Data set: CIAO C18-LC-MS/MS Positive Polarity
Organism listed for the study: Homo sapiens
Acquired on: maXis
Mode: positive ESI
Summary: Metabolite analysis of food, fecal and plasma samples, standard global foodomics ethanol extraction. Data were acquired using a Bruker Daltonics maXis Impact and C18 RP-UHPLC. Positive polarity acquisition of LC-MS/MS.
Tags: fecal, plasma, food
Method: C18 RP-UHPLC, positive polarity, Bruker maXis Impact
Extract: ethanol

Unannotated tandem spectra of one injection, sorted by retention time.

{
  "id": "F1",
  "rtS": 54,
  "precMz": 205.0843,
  "mz": [91.055, 115.054, 117.058, 118.064, 130.062, 132.080, 142.063, 143.070, 144.079, 146.059, 155.061, 159.090, 170.059, 188.068],
  "intensity": [0.091, 0.188, 0.142, 1.000, 0.184, 0.379, 0.183, 0.514, 0.482, 0.992, 0.065, 0.152, 0.181, 0.156]
}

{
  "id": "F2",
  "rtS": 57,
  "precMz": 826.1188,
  "mz": [188.068, 189.072, 205.095, 209.076, 622.029, 623.035],
  "intensity": [0.260, 0.060, 0.165, 0.047, 1.000, 0.105]
}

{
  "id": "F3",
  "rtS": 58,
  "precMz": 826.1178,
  "mz": [188.068, 205.095, 209.076, 622.030, 623.031],
  "intensity": [0.299, 0.124, 0.045, 1.000, 0.136]
}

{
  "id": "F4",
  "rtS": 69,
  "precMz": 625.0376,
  "mz": [477.989, 540.006, 622.029, 623.032],
  "intensity": [0.046, 0.119, 1.000, 0.177]
}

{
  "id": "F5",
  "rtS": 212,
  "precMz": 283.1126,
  "mz": [97.064, 107.086, 111.045, 117.057, 121.099, 123.080, 137.093, 143.072, 152.024, 176.022, 180.019, 181.021, 182.017, 222.031],
  "intensity": [0.063, 0.094, 0.074, 0.210, 0.077, 0.130, 0.083, 0.097, 0.265, 0.099, 1.000, 0.108, 0.487, 0.125]
}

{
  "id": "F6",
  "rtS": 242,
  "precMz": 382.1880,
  "mz": [89.058, 139.004, 159.104, 209.076, 233.069, 237.107, 277.095, 305.159, 331.174, 332.177, 347.166, 349.186, 375.195, 382.189],
  "intensity": [0.097, 0.092, 0.090, 0.087, 0.163, 0.078, 0.101, 0.082, 0.099, 0.087, 0.157, 0.090, 0.122, 1.000]
}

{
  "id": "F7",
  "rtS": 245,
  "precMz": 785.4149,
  "mz": [785.415],
  "intensity": [1.000]
}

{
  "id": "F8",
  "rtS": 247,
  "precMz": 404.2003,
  "mz": [109.064, 123.041, 133.100, 139.004, 139.075, 181.081, 197.076, 255.124, 271.112, 303.141, 329.155, 379.688, 401.692, 404.201],
  "intensity": [0.076, 0.136, 0.100, 0.082, 0.082, 0.112, 0.080, 0.083, 0.075, 0.087, 0.080, 0.091, 0.108, 1.000]
}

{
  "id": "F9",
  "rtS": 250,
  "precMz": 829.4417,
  "mz": [133.084, 134.087, 209.074, 255.114, 419.197, 829.443],
  "intensity": [0.019, 0.017, 0.013, 0.012, 0.025, 1.000]
}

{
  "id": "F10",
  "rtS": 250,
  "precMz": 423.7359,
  "mz": [89.060, 99.043, 109.063, 123.082, 139.008, 209.078, 233.072, 235.099, 237.108, 265.101, 267.119, 282.120, 331.162, 349.184],
  "intensity": [0.840, 1.000, 0.547, 0.703, 0.686, 0.745, 0.453, 0.375, 0.565, 0.405, 0.384, 0.483, 0.513, 0.849]
}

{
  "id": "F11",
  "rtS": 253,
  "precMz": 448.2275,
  "mz": [89.059, 101.063, 121.101, 139.075, 167.018, 177.108, 193.077, 287.151, 391.195, 423.205, 445.217, 445.721, 446.221, 448.227],
  "intensity": [0.063, 0.037, 0.037, 0.035, 0.032, 0.044, 0.033, 0.040, 0.047, 0.044, 0.074, 0.063, 0.035, 1.000]
}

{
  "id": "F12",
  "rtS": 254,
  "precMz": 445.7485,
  "mz": [89.057, 101.059, 123.040, 123.078, 139.006, 209.079, 223.096, 237.107, 251.124, 303.146, 419.226, 423.210, 435.227, 437.240],
  "intensity": [0.405, 0.392, 0.764, 0.667, 0.380, 1.000, 0.625, 0.346, 0.422, 0.401, 0.325, 0.654, 0.468, 0.468]
}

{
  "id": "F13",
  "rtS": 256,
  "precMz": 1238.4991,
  "mz": [382.173, 497.200, 611.246, 723.260, 740.284, 741.286, 852.304, 869.328, 870.326, 909.327, 926.349, 927.351, 1073.418, 1074.418],
  "intensity": [0.150, 0.322, 0.312, 0.154, 1.000, 0.472, 0.172, 0.319, 0.184, 0.210, 0.389, 0.224, 0.429, 0.234]
}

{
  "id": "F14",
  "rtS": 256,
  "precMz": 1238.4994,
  "mz": [382.174, 497.198, 611.241, 740.285, 741.284, 742.290, 852.305, 869.327, 870.328, 909.318, 926.351, 927.347, 1073.416, 1074.413],
  "intensity": [0.212, 0.335, 0.326, 1.000, 0.407, 0.215, 0.235, 0.406, 0.211, 0.204, 0.358, 0.241, 0.320, 0.237]
}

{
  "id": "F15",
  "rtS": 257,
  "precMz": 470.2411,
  "mz": [89.061, 123.040, 139.005, 155.067, 209.078, 223.090, 249.105, 251.091, 253.139, 255.094, 267.120, 283.117, 467.230, 470.242],
  "intensity": [0.084, 0.190, 0.073, 0.064, 0.190, 0.071, 0.079, 0.121, 0.067, 0.104, 0.140, 0.080, 0.153, 1.000]
}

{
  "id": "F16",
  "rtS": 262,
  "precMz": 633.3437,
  "mz": [89.059, 133.084, 261.130, 305.159, 325.160, 333.062, 349.183, 393.205, 437.233, 608.317, 630.330, 630.831, 631.331, 633.338],
  "intensity": [0.044, 0.057, 0.022, 0.021, 0.017, 0.031, 0.030, 0.016, 0.025, 0.021, 0.149, 0.102, 0.043, 1.000]
}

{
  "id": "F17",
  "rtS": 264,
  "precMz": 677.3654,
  "mz": [89.058, 133.084, 177.110, 221.129, 255.124, 261.132, 349.180, 393.206, 437.233, 481.257, 674.357, 674.860, 675.358, 677.366],
  "intensity": [0.086, 0.110, 0.045, 0.044, 0.029, 0.038, 0.029, 0.044, 0.053, 0.040, 0.132, 0.107, 0.083, 1.000]
}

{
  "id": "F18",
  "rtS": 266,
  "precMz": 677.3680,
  "mz": [89.058, 133.085, 177.111, 221.126, 305.160, 349.184, 393.209, 437.237, 481.263, 525.286, 674.355, 674.858, 675.358, 677.365],
  "intensity": [0.054, 0.084, 0.031, 0.013, 0.019, 0.020, 0.027, 0.026, 0.021, 0.024, 0.165, 0.122, 0.046, 1.000]
}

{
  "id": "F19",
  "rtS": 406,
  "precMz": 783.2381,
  "mz": [97.063, 123.042, 123.079, 137.054, 181.083, 184.072, 195.097, 197.078, 209.077, 211.091, 235.094, 237.107, 395.165, 783.240],
  "intensity": [0.014, 0.031, 0.016, 0.022, 0.023, 0.302, 0.029, 0.029, 0.015, 0.015, 0.014, 0.029, 0.014, 1.000]
}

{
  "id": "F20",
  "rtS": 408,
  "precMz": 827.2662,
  "mz": [104.105, 113.058, 123.040, 184.071, 197.075, 209.077, 237.109, 295.151, 483.249, 520.340, 521.341, 539.312, 542.319, 827.266],
  "intensity": [0.303, 0.106, 0.167, 0.230, 0.100, 0.140, 0.106, 0.094, 0.198, 0.152, 0.109, 0.096, 0.203, 1.000]
}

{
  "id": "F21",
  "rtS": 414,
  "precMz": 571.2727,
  "mz": [104.105, 123.041, 123.079, 137.055, 139.073, 163.072, 177.086, 181.083, 184.071, 185.074, 195.098, 237.107, 255.118, 309.130],
  "intensity": [0.240, 0.270, 0.324, 0.201, 0.216, 0.212, 0.178, 0.434, 1.000, 0.166, 0.257, 0.267, 0.181, 0.162]
}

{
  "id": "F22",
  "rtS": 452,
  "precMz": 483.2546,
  "mz": [95.084, 109.099, 123.041, 123.079, 139.005, 181.081, 209.075, 223.093, 235.129, 237.108, 267.118, 310.312, 341.302, 342.307],
  "intensity": [0.074, 0.109, 0.164, 0.098, 0.082, 0.080, 0.098, 0.123, 0.097, 0.070, 0.084, 0.186, 1.000, 0.266]
}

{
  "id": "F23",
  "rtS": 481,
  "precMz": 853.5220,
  "mz": [123.041, 123.078, 133.082, 177.110, 181.083, 184.072, 197.078, 209.077, 211.091, 309.278, 310.281, 851.013, 851.517, 853.515],
  "intensity": [0.131, 0.118, 0.110, 0.093, 0.161, 0.101, 0.089, 0.132, 0.086, 0.691, 0.161, 0.101, 0.098, 1.000]
}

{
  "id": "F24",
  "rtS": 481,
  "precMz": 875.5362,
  "mz": [89.059, 123.041, 123.079, 133.085, 137.055, 177.110, 181.085, 184.072, 197.076, 309.278, 310.281, 873.460, 873.511, 875.527],
  "intensity": [0.076, 0.121, 0.093, 0.115, 0.076, 0.089, 0.067, 0.076, 0.113, 0.690, 0.122, 0.062, 0.062, 1.000]
}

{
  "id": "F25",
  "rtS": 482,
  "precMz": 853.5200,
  "mz": [89.059, 123.040, 123.078, 133.084, 137.055, 181.082, 184.073, 197.078, 209.077, 269.140, 309.278, 310.281, 851.009, 853.515],
  "intensity": [0.103, 0.080, 0.078, 0.176, 0.075, 0.090, 0.085, 0.095, 0.116, 0.066, 0.569, 0.131, 0.069, 1.000]
}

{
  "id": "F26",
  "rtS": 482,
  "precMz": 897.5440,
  "mz": [89.059, 123.041, 123.079, 133.085, 137.056, 177.113, 184.072, 195.096, 209.077, 255.118, 309.278, 310.281, 895.526, 897.541],
  "intensity": [0.094, 0.091, 0.064, 0.162, 0.064, 0.054, 0.070, 0.069, 0.055, 0.054, 0.630, 0.108, 0.055, 1.000]
}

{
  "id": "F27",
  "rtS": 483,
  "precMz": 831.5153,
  "mz": [89.058, 123.039, 133.084, 137.057, 177.110, 184.071, 197.077, 209.077, 223.093, 237.106, 255.118, 309.278, 310.279, 443.222],
  "intensity": [0.203, 0.188, 0.212, 0.153, 0.105, 0.526, 0.170, 0.152, 0.113, 0.101, 0.141, 1.000, 0.344, 0.124]
}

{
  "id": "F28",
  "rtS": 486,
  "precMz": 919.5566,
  "mz": [123.042, 123.080, 133.086, 137.057, 169.084, 181.081, 195.099, 197.078, 209.077, 255.118, 309.278, 310.283, 459.221, 919.551],
  "intensity": [0.063, 0.089, 0.079, 0.069, 0.065, 0.079, 0.081, 0.069, 0.065, 0.112, 0.518, 0.180, 0.067, 1.000]
}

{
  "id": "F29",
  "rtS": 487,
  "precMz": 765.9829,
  "mz": [123.041, 133.085, 177.110, 184.072, 185.074, 186.074, 197.074, 209.078, 223.093, 255.117, 309.279, 310.281, 395.241, 762.590],
  "intensity": [0.085, 0.112, 0.053, 1.000, 0.233, 0.092, 0.063, 0.076, 0.056, 0.069, 0.480, 0.135, 0.061, 0.056]
}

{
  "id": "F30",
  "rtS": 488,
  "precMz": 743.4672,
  "mz": [123.041, 123.077, 133.084, 137.055, 181.084, 184.071, 197.078, 209.077, 223.091, 309.278, 310.280, 369.186, 740.430, 741.432],
  "intensity": [0.140, 0.128, 0.159, 0.160, 0.180, 1.000, 0.114, 0.125, 0.107, 0.680, 0.189, 0.114, 0.093, 0.109]
}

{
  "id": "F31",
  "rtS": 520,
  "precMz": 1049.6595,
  "mz": [123.041, 123.080, 137.055, 179.105, 184.072, 197.077, 237.106, 253.104, 267.118, 309.278, 310.279, 341.155, 622.029, 1049.661],
  "intensity": [0.070, 0.081, 0.043, 0.053, 0.128, 0.045, 0.042, 0.037, 0.037, 0.076, 0.051, 0.037, 0.055, 1.000]
}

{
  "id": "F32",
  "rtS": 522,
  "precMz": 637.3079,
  "mz": [99.042, 123.040, 123.080, 181.083, 197.076, 209.076, 295.149, 329.156, 337.022, 393.085, 525.184, 581.243, 582.247, 637.303],
  "intensity": [0.158, 0.143, 0.161, 0.172, 0.127, 0.202, 0.143, 0.231, 0.408, 0.297, 0.323, 1.000, 0.247, 0.281]
}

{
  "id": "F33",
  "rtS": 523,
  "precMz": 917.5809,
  "mz": [123.039, 181.083, 184.070, 195.098, 197.077, 209.077, 237.106, 251.125, 253.105, 477.232, 499.236, 513.273, 541.261, 917.583],
  "intensity": [0.066, 0.034, 0.038, 0.053, 0.052, 0.042, 0.044, 0.034, 0.043, 0.038, 0.042, 0.035, 0.036, 1.000]
}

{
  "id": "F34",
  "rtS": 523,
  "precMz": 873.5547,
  "mz": [97.064, 123.039, 123.079, 137.056, 181.082, 184.072, 195.097, 253.103, 253.143, 255.120, 269.135, 471.223, 871.444, 873.558],
  "intensity": [0.035, 0.047, 0.048, 0.034, 0.046, 0.122, 0.056, 0.033, 0.032, 0.049, 0.035, 0.034, 0.039, 1.000]
}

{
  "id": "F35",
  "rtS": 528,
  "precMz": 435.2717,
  "mz": [97.065, 109.100, 111.079, 123.039, 123.080, 149.094, 193.082, 277.140, 375.325, 432.356, 433.212, 433.338, 433.362, 435.271],
  "intensity": [0.096, 0.115, 0.069, 0.075, 0.128, 0.068, 0.106, 0.081, 0.072, 0.081, 0.070, 0.079, 0.101, 1.000]
}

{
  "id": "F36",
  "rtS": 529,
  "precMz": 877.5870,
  "mz": [123.040, 123.078, 139.072, 181.084, 184.074, 197.077, 209.077, 255.117, 311.144, 325.165, 329.160, 873.562, 874.564, 877.586],
  "intensity": [0.146, 0.097, 0.099, 0.104, 0.404, 0.097, 0.139, 0.182, 0.090, 0.112, 0.098, 0.093, 0.185, 1.000]
}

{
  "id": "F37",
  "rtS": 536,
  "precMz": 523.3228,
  "mz": [123.040, 123.079, 149.132, 181.085, 193.081, 195.099, 209.079, 223.092, 237.107, 265.106, 277.139, 279.116, 521.309, 523.322],
  "intensity": [0.117, 0.084, 0.066, 0.088, 0.057, 0.057, 0.079, 0.090, 0.067, 0.084, 0.058, 0.090, 0.115, 1.000]
}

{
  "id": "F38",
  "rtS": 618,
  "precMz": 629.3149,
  "mz": [123.040, 123.079, 137.056, 181.082, 195.098, 197.077, 209.077, 237.107, 255.118, 267.121, 311.147, 313.160, 323.145, 329.157],
  "intensity": [0.785, 0.363, 0.594, 0.847, 0.499, 0.487, 0.488, 0.444, 0.602, 0.396, 0.403, 0.483, 0.425, 1.000]
}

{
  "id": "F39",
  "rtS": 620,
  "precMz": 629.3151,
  "mz": [123.040, 123.079, 137.055, 139.073, 181.082, 183.060, 195.096, 197.076, 255.118, 313.159, 325.159, 329.155, 341.156, 627.532],
  "intensity": [0.610, 0.425, 0.448, 0.355, 0.537, 0.391, 0.380, 0.332, 0.639, 0.389, 0.340, 1.000, 0.365, 0.414]
}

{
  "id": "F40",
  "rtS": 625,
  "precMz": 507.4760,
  "mz": [95.084, 99.041, 109.100, 121.100, 123.040, 123.080, 123.116, 137.093, 137.131, 151.147, 179.102, 209.077, 489.468, 505.463],
  "intensity": [0.384, 0.254, 1.000, 0.368, 0.312, 0.486, 0.597, 0.300, 0.332, 0.464, 0.285, 0.308, 0.462, 0.342]
}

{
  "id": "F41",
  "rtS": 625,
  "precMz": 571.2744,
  "mz": [97.064, 123.040, 137.057, 181.082, 195.098, 197.077, 209.076, 237.107, 255.119, 295.153, 311.146, 313.158, 325.163, 329.156],
  "intensity": [0.323, 1.000, 0.381, 0.469, 0.457, 0.427, 0.585, 0.468, 0.686, 0.335, 0.444, 0.402, 0.398, 0.732]
}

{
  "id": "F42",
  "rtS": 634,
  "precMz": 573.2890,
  "mz": [97.064, 123.039, 123.079, 137.056, 139.073, 179.105, 181.082, 195.097, 197.078, 209.079, 255.119, 269.132, 313.158, 329.156],
  "intensity": [0.305, 0.686, 0.568, 0.535, 0.300, 0.285, 0.674, 0.594, 0.648, 0.398, 0.571, 0.353, 0.405, 1.000]
}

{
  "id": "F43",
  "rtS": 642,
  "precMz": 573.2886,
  "mz": [97.064, 121.099, 123.040, 123.079, 124.085, 137.055, 137.094, 181.083, 183.060, 195.096, 197.076, 209.076, 255.118, 329.154],
  "intensity": [0.353, 0.304, 0.746, 0.430, 0.400, 0.537, 0.312, 0.793, 0.360, 0.445, 0.432, 0.369, 0.557, 1.000]
}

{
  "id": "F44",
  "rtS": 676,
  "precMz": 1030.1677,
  "mz": [89.058, 123.043, 123.079, 133.084, 177.109, 269.137, 309.278, 310.282, 622.027, 1027.697, 1030.164],
  "intensity": [0.033, 0.024, 0.033, 0.028, 0.026, 0.022, 0.530, 0.093, 0.045, 0.021, 1.000]
}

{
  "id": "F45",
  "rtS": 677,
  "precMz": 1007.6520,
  "mz": [89.057, 133.084, 309.277, 310.282, 525.277, 622.026, 1007.649],
  "intensity": [0.044, 0.068, 0.566, 0.129, 0.025, 0.059, 1.000]
}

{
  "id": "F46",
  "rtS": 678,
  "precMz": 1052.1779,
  "mz": [115.074, 133.083, 309.277, 310.281, 481.262, 569.313, 569.401, 613.323, 622.032, 623.055, 1052.179],
  "intensity": [0.024, 0.052, 0.510, 0.114, 0.034, 0.022, 0.028, 0.021, 0.100, 0.024, 1.000]
}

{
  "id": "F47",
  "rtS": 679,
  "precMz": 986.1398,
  "mz": [89.060, 123.041, 123.080, 133.085, 137.057, 209.076, 255.115, 265.255, 269.133, 309.278, 310.280, 353.302, 622.023, 986.139],
  "intensity": [0.028, 0.027, 0.021, 0.053, 0.030, 0.027, 0.020, 0.020, 0.022, 0.454, 0.094, 0.022, 0.036, 1.000]
}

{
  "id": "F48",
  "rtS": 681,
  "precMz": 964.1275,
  "mz": [97.064, 113.057, 115.074, 123.040, 123.078, 133.084, 195.100, 211.090, 267.119, 309.277, 310.280, 569.320, 622.026, 964.126],
  "intensity": [0.030, 0.024, 0.024, 0.027, 0.055, 0.071, 0.024, 0.027, 0.041, 0.414, 0.105, 0.022, 0.093, 1.000]
}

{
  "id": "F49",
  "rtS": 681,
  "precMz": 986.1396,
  "mz": [97.063, 123.043, 123.077, 133.084, 181.122, 209.078, 225.108, 309.278, 310.280, 329.159, 509.239, 525.379, 622.026, 986.140],
  "intensity": [0.019, 0.019, 0.023, 0.038, 0.022, 0.018, 0.021, 0.360, 0.081, 0.017, 0.018, 0.018, 0.050, 1.000]
}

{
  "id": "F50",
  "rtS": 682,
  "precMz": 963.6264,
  "mz": [123.041, 123.078, 137.094, 139.073, 197.077, 211.090, 251.122, 255.120, 309.278, 310.281, 569.312, 622.029, 623.028, 963.625],
  "intensity": [0.024, 0.042, 0.038, 0.026, 0.033, 0.028, 0.026, 0.027, 0.482, 0.069, 0.027, 0.143, 0.027, 1.000]
}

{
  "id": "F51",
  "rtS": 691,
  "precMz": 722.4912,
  "mz": [123.040, 439.202, 495.266, 496.269, 551.328, 552.331, 553.337, 607.391, 608.393, 609.397, 663.454, 664.456, 665.466, 685.435],
  "intensity": [0.068, 0.182, 0.951, 0.275, 1.000, 0.366, 0.083, 0.949, 0.316, 0.077, 0.659, 0.284, 0.073, 0.207]
}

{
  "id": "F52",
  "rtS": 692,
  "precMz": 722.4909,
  "mz": [439.203, 440.204, 495.266, 496.269, 551.328, 552.331, 553.333, 607.391, 608.396, 609.399, 663.453, 664.457, 665.461, 685.437],
  "intensity": [0.170, 0.051, 0.844, 0.261, 1.000, 0.347, 0.066, 0.854, 0.380, 0.077, 0.586, 0.307, 0.066, 0.226]
}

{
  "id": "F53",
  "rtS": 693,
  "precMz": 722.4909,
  "mz": [439.203, 495.266, 496.269, 497.274, 551.329, 552.331, 553.337, 607.391, 608.394, 609.399, 663.453, 664.457, 685.435, 686.442],
  "intensity": [0.187, 0.950, 0.312, 0.055, 1.000, 0.356, 0.081, 0.865, 0.360, 0.060, 0.510, 0.269, 0.199, 0.053]
}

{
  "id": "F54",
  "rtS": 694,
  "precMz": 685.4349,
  "mz": [99.044, 123.041, 123.078, 137.057, 181.084, 195.099, 197.077, 255.117, 267.116, 295.151, 329.155, 369.182, 381.189, 685.435],
  "intensity": [0.027, 0.040, 0.035, 0.032, 0.027, 0.030, 0.028, 0.036, 0.026, 0.026, 0.063, 0.028, 0.042, 1.000]
}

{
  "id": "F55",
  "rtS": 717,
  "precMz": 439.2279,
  "mz": [109.064, 123.041, 123.078, 124.086, 137.093, 179.067, 179.107, 193.080, 209.078, 223.093, 237.109, 249.109, 267.120, 439.231],
  "intensity": [0.165, 0.337, 0.299, 1.000, 0.168, 0.166, 0.148, 0.174, 0.296, 0.176, 0.223, 0.140, 0.160, 0.243]
}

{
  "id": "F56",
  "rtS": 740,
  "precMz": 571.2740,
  "mz": [123.040, 137.056, 181.083, 193.082, 197.077, 209.078, 223.094, 237.107, 251.087, 255.117, 267.117, 309.167, 313.161, 329.155],
  "intensity": [1.000, 0.426, 0.524, 0.333, 0.413, 0.450, 0.320, 0.276, 0.298, 0.492, 0.310, 0.301, 0.592, 0.693]
}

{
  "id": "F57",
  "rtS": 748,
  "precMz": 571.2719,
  "mz": [123.040, 137.055, 181.081, 193.082, 195.097, 197.078, 209.076, 237.107, 251.124, 255.119, 267.119, 311.146, 313.162, 329.154],
  "intensity": [1.000, 0.444, 0.538, 0.293, 0.459, 0.401, 0.514, 0.365, 0.283, 0.444, 0.326, 0.361, 0.315, 0.565]
}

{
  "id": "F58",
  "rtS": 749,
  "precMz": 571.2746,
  "mz": [123.040, 137.056, 181.082, 195.097, 197.078, 209.075, 237.109, 253.103, 255.119, 267.117, 311.144, 313.162, 325.160, 329.155],
  "intensity": [0.835, 0.632, 0.747, 0.500, 0.497, 0.669, 0.448, 0.405, 0.509, 0.474, 0.422, 0.411, 0.327, 1.000]
}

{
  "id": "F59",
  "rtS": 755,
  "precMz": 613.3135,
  "mz": [123.039, 137.056, 181.081, 195.097, 197.077, 209.076, 237.109, 255.117, 295.150, 311.144, 313.159, 325.164, 329.154, 341.154],
  "intensity": [0.664, 0.517, 0.679, 0.354, 0.498, 0.504, 0.373, 0.461, 0.497, 0.534, 0.697, 0.376, 1.000, 0.506]
}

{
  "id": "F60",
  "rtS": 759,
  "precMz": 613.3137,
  "mz": [123.040, 137.055, 181.082, 195.098, 197.077, 237.110, 255.120, 307.150, 309.130, 311.144, 313.162, 323.145, 329.156, 341.154],
  "intensity": [1.000, 0.420, 0.679, 0.429, 0.549, 0.656, 0.581, 0.396, 0.446, 0.447, 0.411, 0.433, 0.970, 0.587]
}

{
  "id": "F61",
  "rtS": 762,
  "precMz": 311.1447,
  "mz": [121.060, 123.041, 125.019, 137.055, 138.062, 179.066, 181.081, 183.060, 237.108, 251.123, 253.141, 309.130, 309.162, 311.144],
  "intensity": [0.133, 0.436, 0.101, 0.167, 0.129, 0.247, 1.000, 0.260, 0.174, 0.123, 0.151, 0.243, 0.166, 0.209]
}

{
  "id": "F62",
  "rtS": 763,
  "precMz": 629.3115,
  "mz": [123.040, 137.056, 181.082, 195.098, 197.077, 209.076, 237.109, 253.104, 255.120, 311.143, 313.159, 323.143, 329.156, 341.154],
  "intensity": [0.618, 0.404, 0.521, 0.261, 0.428, 0.310, 0.214, 0.211, 0.417, 0.249, 0.357, 0.294, 1.000, 0.299]
}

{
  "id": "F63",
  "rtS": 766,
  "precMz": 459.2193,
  "mz": [121.061, 123.041, 137.056, 165.048, 179.066, 181.083, 183.061, 197.076, 223.092, 237.108, 255.117, 269.134, 325.162, 329.154],
  "intensity": [0.202, 1.000, 0.580, 0.199, 0.327, 0.318, 0.584, 0.562, 0.292, 0.206, 0.896, 0.284, 0.275, 0.286]
}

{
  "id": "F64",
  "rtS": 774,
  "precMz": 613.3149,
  "mz": [123.040, 137.056, 181.082, 195.097, 197.078, 209.077, 237.108, 253.138, 255.119, 295.149, 311.142, 313.159, 329.154, 341.156],
  "intensity": [0.885, 0.586, 0.803, 0.480, 0.437, 0.545, 0.437, 0.451, 0.514, 0.625, 0.615, 0.707, 1.000, 0.561]
}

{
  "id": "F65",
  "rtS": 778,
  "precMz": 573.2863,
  "mz": [123.039, 137.056, 181.082, 195.096, 197.077, 209.077, 237.107, 251.123, 255.117, 267.119, 311.145, 313.161, 323.144, 329.155],
  "intensity": [0.811, 0.562, 0.735, 0.300, 0.749, 0.335, 0.418, 0.301, 0.513, 0.352, 0.320, 0.356, 0.284, 1.000]
}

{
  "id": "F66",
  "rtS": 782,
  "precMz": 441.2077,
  "mz": [123.040, 137.054, 177.086, 179.064, 181.080, 183.061, 193.083, 195.098, 197.077, 209.076, 223.093, 237.107, 255.119, 439.226],
  "intensity": [1.000, 0.296, 0.413, 0.286, 0.726, 0.394, 0.316, 0.323, 0.318, 0.447, 0.283, 0.598, 0.737, 0.365]
}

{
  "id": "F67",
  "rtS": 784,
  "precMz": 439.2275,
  "mz": [121.061, 123.041, 137.056, 177.088, 179.065, 181.081, 193.081, 197.077, 209.077, 223.093, 237.108, 267.118, 437.216, 439.231],
  "intensity": [0.513, 1.000, 0.408, 0.381, 0.431, 0.582, 0.840, 0.380, 0.630, 0.372, 0.736, 0.418, 0.667, 0.549]
}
